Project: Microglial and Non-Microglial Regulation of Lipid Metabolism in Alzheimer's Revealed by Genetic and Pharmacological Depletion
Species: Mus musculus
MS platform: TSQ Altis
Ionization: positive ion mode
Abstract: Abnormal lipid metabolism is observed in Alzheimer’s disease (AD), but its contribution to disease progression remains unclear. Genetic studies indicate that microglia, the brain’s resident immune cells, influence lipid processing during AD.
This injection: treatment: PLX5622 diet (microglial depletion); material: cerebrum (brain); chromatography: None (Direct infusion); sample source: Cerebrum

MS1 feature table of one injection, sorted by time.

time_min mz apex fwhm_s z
9.17 489.2 2.1e5 60 -
9.17 572.6 2.1e5 12 -
9.17 678.5 1.9e5 23 -
9.17 975.6 1.9e5 23 -
9.17 931.2 1.7e5 133 -
9.17 559.5 1.6e5 17 -
9.17 485.2 1.2e5 16 -
9.20 593.3 2.2e5 20 -
9.20 927.5 2.2e5 153 -
9.20 985.3 2.1e5 159 -
9.20 662.9 2.0e5 20 -
9.20 965.7 2.0e5 143 -
9.20 566.0 1.8e5 7 -
9.20 910.2 1.7e5 13 -
9.20 638.4 1.6e5 18 -
9.20 977.2 1.6e5 12 -
9.20 466.2 1.5e5 13 -
9.20 472.2 1.3e5 22 -
9.20 581.4 1.3e5 12 -
9.20 493.3 1.2e5 13 -
9.22 857.9 2.1e5 9 1
9.22 982.0 2.1e5 142 -
9.22 609.2 1.8e5 155 -
9.22 538.3 1.8e5 47 -
9.22 937.3 1.8e5 140 -
9.22 685.4 1.7e5 43 -
9.22 543.1 1.5e5 20 -
9.22 483.1 1.4e5 23 -
9.22 620.3 1.4e5 35 -
9.22 452.0 1.2e5 10 -
9.24 702.6 2.1e5 334 -
9.24 601.8 2.1e5 13 -
9.24 953.9 2.0e5 26 -
9.24 956.2 1.9e5 25 -
9.24 646.5 1.7e5 31 -
9.24 567.2 1.5e5 14 -
9.24 392.2 1.4e5 13 -
9.24 557.3 1.3e5 18 -
9.24 511.2 1.3e5 10 -
9.24 585.2 1.3e5 7 -
9.24 415.2 1.3e5 16 -
9.26 950.0 2.2e5 142 -
9.26 883.2 2.2e5 36 -
9.26 951.8 1.9e5 137 -
9.26 926.0 1.9e5 157 -
9.26 647.1 1.7e5 14 -
9.26 398.2 1.6e5 60 -
9.26 564.5 1.4e5 26 -
9.26 642.0 1.4e5 13 -
9.26 610.0 1.4e5 140 -
9.28 903.2 2.2e5 20 -
9.28 918.9 2.1e5 17 -
9.28 598.3 2.1e5 17 -
9.28 981.0 1.9e5 23 -
9.28 605.4 1.8e5 17 -
9.28 982.9 1.6e5 9 -
9.28 974.0 1.5e5 12 -
9.28 540.8 1.3e5 14 -
9.28 464.3 1.3e5 12 -
9.31 996.0 2.1e5 172 -
9.31 976.8 1.9e5 188 -
9.31 627.6 1.4e5 10 -
9.33 952.1 1.9e5 22 -
9.35 994.5 2.1e5 21 -
9.35 973.5 2.0e5 8 -
9.35 970.9 2.0e5 17 -
9.35 628.5 1.8e5 12 -
9.35 904.1 1.6e5 8 -
9.37 615.8 2.0e5 9 -
9.37 908.1 1.7e5 151 -
9.37 600.6 1.7e5 17 -
9.37 659.1 1.5e5 12 -
9.37 590.7 1.3e5 10 -
9.37 454.3 1.3e5 20 -
9.37 486.3 1.1e5 8 -
9.39 934.7 2.1e5 153 -
9.39 634.7 2.0e5 25 -
9.39 613.0 1.8e5 8 -
9.39 410.2 1.7e5 59 -
9.39 399.2 1.7e5 60 -
9.39 658.6 1.6e5 21 -
9.39 581.3 1.3e5 22 -
9.39 352.2 1.3e5 51 -
9.39 368.2 1.3e5 12 -
9.39 471.1 1.2e5 7 -
9.41 993.6 2.2e5 206 -
9.41 935.5 2.1e5 26 -
9.41 944.0 2.1e5 10 -
9.41 909.4 1.9e5 12 -
9.41 997.9 1.7e5 23 -
9.44 978.6 2.2e5 14 -
9.44 457.2 1.6e5 60 -
9.46 983.3 1.9e5 14 -
9.46 589.2 1.8e5 22 -
9.46 644.0 1.3e5 21 -
9.48 918.9 2.0e5 9 -
9.48 545.0 1.8e5 10 -
9.48 659.6 1.7e5 14 -
9.48 663.1 1.5e5 21 -
9.48 610.1 1.4e5 14 -
9.50 601.7 2.1e5 14 -
9.50 353.1 2.1e5 60 -
9.50 949.6 2.1e5 16 -
9.50 948.6 1.9e5 33 -
9.50 973.2 1.9e5 12 -
9.50 580.4 1.9e5 33 -
9.50 970.1 1.9e5 10 -
9.50 887.0 1.8e5 17 -
9.50 567.3 1.2e5 7 -
9.52 944.4 2.2e5 192 -
9.52 959.2 2.2e5 26 -
9.52 921.0 2.2e5 10 -
9.52 964.3 2.0e5 12 -
9.52 997.0 1.9e5 33 -
9.52 400.2 1.8e5 42 -
9.52 714.9 1.8e5 10 -
9.52 867.0 1.7e5 13 -
9.52 422.2 1.7e5 60 -
9.52 616.9 1.6e5 21 -
9.52 571.4 1.5e5 33 -
9.52 511.1 1.5e5 170 -
9.52 594.4 1.5e5 46 -
9.52 596.5 1.5e5 7 -
9.52 640.3 1.4e5 18 -
9.52 613.5 1.4e5 9 -
9.52 380.2 1.1e5 16 -
9.54 637.4 2.0e5 168 -
9.54 589.8 1.6e5 26 -
9.54 392.2 1.4e5 18 -
9.54 598.1 1.4e5 18 -
9.54 415.2 1.2e5 20 -
9.57 953.5 2.2e5 33 -
9.57 427.2 1.8e5 60 -
9.57 560.3 1.6e5 13 -
9.57 639.1 1.6e5 7 -
9.57 618.4 1.6e5 21 -
9.57 534.2 1.3e5 14 -
9.59 931.6 2.2e5 185 -
9.59 932.3 2.0e5 167 -
9.59 417.2 1.8e5 60 -
9.59 488.2 1.7e5 59 -
9.59 678.0 1.7e5 34 -
9.59 984.4 1.6e5 14 -
9.59 983.6 1.5e5 8 -
9.59 443.2 1.4e5 20 -
9.59 472.2 1.3e5 8 -
9.59 518.4 1.1e5 16 -
9.61 937.5 2.2e5 27 -
9.61 928.7 2.0e5 168 -
9.61 993.1 2.0e5 7 -
9.61 933.2 2.0e5 17 -
9.61 385.1 1.9e5 30 -
9.61 441.2 1.8e5 60 -
9.61 605.5 1.5e5 21 -
9.61 587.3 1.5e5 13 -
9.61 643.6 1.4e5 10 -
9.61 471.2 1.3e5 26 -
9.63 984.8 2.2e5 20 -
9.63 459.2 1.9e5 60 -
9.63 985.5 1.9e5 147 -
9.63 521.2 1.8e5 200 -
9.63 909.1 1.8e5 17 -
9.63 906.8 1.8e5 7 -
9.63 438.2 1.4e5 52 -
9.65 912.0 2.2e5 33 -
9.65 959.4 2.2e5 10 -
9.65 720.9 2.2e5 26 -
9.65 387.1 2.2e5 60 -
9.65 881.7 2.2e5 18 -
9.65 924.9 2.1e5 154 1
9.65 934.8 1.9e5 25 -
9.65 910.2 1.8e5 12 -
9.65 616.4 1.7e5 187 -
9.65 583.4 1.5e5 20 -
9.65 394.2 1.4e5 59 -
9.65 544.1 1.2e5 46 -
9.67 921.7 2.1e5 18 -
9.67 988.7 2.0e5 157 -
9.67 563.1 1.8e5 30 -
9.67 950.1 1.7e5 12 -
9.70 977.6 2.1e5 29 -
9.70 980.5 2.0e5 43 -
9.70 934.2 2.0e5 25 -
9.70 445.2 1.9e5 60 -
9.70 519.3 1.5e5 55 -
9.70 493.2 1.4e5 17 -
9.70 510.2 1.4e5 148 -
9.72 589.5 1.8e5 8 -
9.72 664.5 1.6e5 12 -
9.72 485.3 1.4e5 33 -
9.72 454.3 1.3e5 7 -
9.74 413.2 1.9e5 60 -
9.74 641.3 1.8e5 157 1
9.74 633.2 1.8e5 14 -
9.74 635.3 1.6e5 160 -
9.74 559.2 1.4e5 12 -
9.76 916.7 2.2e5 168 -
9.76 903.6 2.2e5 35 -
9.76 939.5 2.1e5 23 -
9.76 998.1 2.1e5 145 -
9.76 880.1 2.1e5 154 -
9.76 979.7 2.0e5 165 1
9.76 657.5 1.8e5 365 -
9.76 932.8 1.8e5 149 -
9.76 591.5 1.5e5 9 -
9.76 495.2 1.2e5 29 -
9.78 574.5 2.1e5 196 -
9.78 951.6 2.1e5 10 -
9.78 965.4 2.0e5 161 -
9.78 967.7 2.0e5 12 -
9.78 383.1 1.9e5 60 -
9.78 661.5 1.9e5 151 -
9.78 958.9 1.8e5 145 -
9.78 593.0 1.8e5 33 -
9.78 948.1 1.8e5 17 -
9.78 431.2 1.7e5 60 -
9.78 618.9 1.7e5 157 -
9.78 658.0 1.7e5 169 -
9.78 611.4 1.6e5 17 -
9.78 626.4 1.6e5 12 -
9.78 466.2 1.2e5 16 -
9.80 546.4 1.9e5 138 -
9.80 994.7 1.9e5 31 -
9.80 888.2 1.8e5 13 -
9.80 597.4 1.7e5 8 -
9.80 483.2 1.4e5 23 -
9.80 475.2 1.3e5 22 -
9.83 615.4 2.2e5 188 -
9.83 975.4 2.2e5 29 1
9.83 395.1 1.8e5 60 -
9.83 678.4 1.8e5 139 -
9.83 554.5 1.7e5 8 -
9.83 423.1 1.7e5 60 -
9.83 435.2 1.7e5 60 -
9.83 660.6 1.7e5 151 -
9.83 638.7 1.6e5 134 -
9.83 487.2 1.6e5 60 -
9.83 585.4 1.6e5 8 -
9.83 596.3 1.6e5 12 -
9.83 642.9 1.5e5 34 -
9.83 665.3 1.2e5 25 -
9.83 504.3 1.1e5 10 -
9.85 911.5 2.1e5 152 -
9.85 923.5 2.1e5 184 -
9.85 916.9 1.9e5 13 -
9.85 376.2 1.7e5 60 -
9.85 356.2 1.4e5 14 -
9.87 714.4 2.0e5 142 -
9.87 995.1 2.0e5 151 -
9.87 659.5 2.0e5 22 -
9.87 978.7 1.9e5 17 -
9.87 449.2 1.8e5 60 -
9.87 597.0 1.6e5 132 -
9.87 497.3 1.6e5 40 -
9.89 962.1 2.2e5 137 -
9.89 930.8 2.2e5 157 -
9.89 618.3 1.5e5 138 -
9.89 455.2 1.4e5 59 -
9.91 907.9 2.1e5 159 -
9.91 886.9 1.9e5 144 -
9.91 671.5 1.8e5 171 -
9.91 613.4 1.8e5 139 -
9.91 950.3 1.8e5 144 -
9.91 991.1 1.7e5 128 -
9.91 662.6 1.6e5 149 -
9.91 617.3 1.6e5 159 -
9.91 934.6 1.3e5 8 -
9.93 630.5 2.0e5 208 -
9.93 938.0 2.0e5 171 -
9.93 973.5 2.0e5 147 -
9.93 964.8 1.9e5 144 -
9.93 571.4 1.9e5 148 -
9.93 499.2 1.6e5 14 -
9.93 401.2 1.6e5 60 -
9.93 392.2 1.4e5 12 -
9.96 939.8 2.2e5 156 -
9.96 989.6 2.1e5 25 -
9.96 575.8 2.1e5 127 -
9.96 407.2 2.1e5 60 -
9.96 371.1 1.9e5 60 -
9.96 429.1 1.9e5 16 -
9.96 650.3 1.4e5 139 -
9.96 534.2 1.4e5 173 -
9.96 569.0 1.3e5 133 -
9.96 582.3 1.2e5 161 -
9.98 956.7 2.0e5 142 -
9.98 521.1 1.5e5 130 -
9.98 606.5 1.2e5 132 -
10.00 690.3 2.1e5 125 -
10.00 947.1 2.0e5 151 -
10.00 656.5 1.4e5 43 -
10.00 544.9 1.4e5 135 -
10.02 648.6 2.0e5 141 -
10.02 965.7 2.0e5 146 -
10.02 677.8 1.9e5 153 -
10.02 663.3 1.8e5 128 -
10.02 901.2 1.7e5 128 -
10.02 715.1 1.5e5 126 -
12.03 890.0 1.8e5 146 -
12.03 935.1 1.7e5 132 -
12.03 659.9 1.6e5 123 -
12.03 554.0 1.4e5 125 -
12.03 576.8 1.3e5 133 -
12.03 608.7 1.3e5 130 -
12.03 588.6 1.3e5 140 -
12.04 610.3 1.4e5 154 -
12.04 584.7 1.3e5 9 -
12.06 975.8 2.1e5 132 -
12.06 903.1 2.0e5 14 -
12.06 979.0 1.9e5 138 -
12.06 616.5 1.6e5 155 -
12.06 650.0 1.5e5 148 -
12.08 886.4 1.9e5 138 -
12.08 908.4 1.9e5 131 -
12.08 955.6 1.8e5 6 -
12.08 554.4 1.8e5 11 -
12.08 959.4 1.6e5 138 -
12.08 544.5 1.2e5 15 -
12.08 600.6 1.1e5 4 -
12.09 891.8 2.0e5 148 -
12.09 954.9 1.7e5 10 -
12.09 931.2 1.7e5 132 -
12.09 597.5 1.6e5 24 -
12.09 618.6 1.3e5 6 -
12.11 647.7 1.9e5 138 -
12.11 665.3 1.5e5 13 -
12.11 643.2 1.5e5 151 -
12.11 628.5 1.5e5 155 -
12.13 887.5 2.1e5 7 -
12.13 995.5 2.1e5 146 -
12.13 963.5 2.0e5 52 -
12.13 877.3 1.9e5 15 -
12.13 951.6 1.7e5 7 -
12.13 641.9 1.4e5 137 -
12.13 561.3 1.4e5 143 -
12.13 587.7 1.3e5 129 -
12.14 728.1 2.1e5 8 -
12.14 602.5 1.8e5 24 -
12.14 607.4 1.5e5 162 -
12.14 594.2 1.5e5 9 -
12.14 644.8 1.3e5 11 -
12.16 943.4 2.0e5 147 -
12.16 637.4 1.9e5 14 -
12.16 593.1 1.8e5 13 -
12.16 571.0 1.7e5 5 -
12.16 590.6 1.4e5 16 -
12.16 608.2 1.4e5 17 -
12.18 876.3 2.1e5 10 -
12.18 553.1 1.8e5 138 -
12.18 656.4 1.5e5 8 -
12.19 990.3 2.1e5 7 -
12.19 863.1 1.9e5 9 -
12.19 948.3 1.8e5 14 -
12.21 967.7 1.8e5 24 -
12.21 917.2 1.7e5 9 -
12.21 581.3 1.6e5 35 -
12.21 620.4 1.6e5 37 -
12.21 585.1 1.5e5 16 -
12.21 625.9 1.4e5 8 -
12.21 626.8 1.3e5 14 -
12.21 595.9 1.3e5 14 -
12.21 562.1 1.1e5 132 -
12.21 522.8 1.1e5 17 -
12.23 891.5 2.0e5 8 -
12.23 980.4 1.9e5 21 -
12.23 686.4 1.8e5 32 -
12.23 587.4 1.7e5 150 -
12.23 661.8 1.7e5 17 -
12.23 663.4 1.5e5 21 -
12.23 541.1 1.5e5 160 -
12.23 569.3 1.4e5 142 -
12.23 617.7 1.2e5 7 -
12.23 610.7 1.2e5 19 -
12.24 950.9 2.1e5 36 -
12.24 866.2 2.1e5 12 -
12.24 988.7 1.9e5 22 -
12.24 976.2 1.9e5 12 -
12.24 937.1 1.9e5 154 -
12.24 949.1 1.7e5 29 -
12.24 968.1 1.7e5 33 -
12.24 562.9 1.4e5 8 -
12.26 924.4 2.2e5 35 1
12.26 997.3 2.0e5 138 -
12.26 903.9 1.9e5 8 -
12.26 875.4 1.9e5 9 -
12.26 981.1 1.9e5 15 -
12.26 577.3 1.6e5 17 -
12.26 592.3 1.4e5 16 -
12.28 957.3 2.2e5 27 1
12.28 962.2 2.2e5 11 -
12.28 994.5 2.0e5 139 -
12.28 576.3 1.4e5 31 -
12.29 595.1 2.1e5 7 -
12.29 655.4 2.1e5 27 -
12.29 996.5 2.0e5 145 -
12.29 668.1 1.9e5 7 -
12.29 639.0 1.8e5 22 -
12.29 659.1 1.7e5 8 -
12.29 618.5 1.7e5 4 -
12.29 889.2 1.6e5 20 -
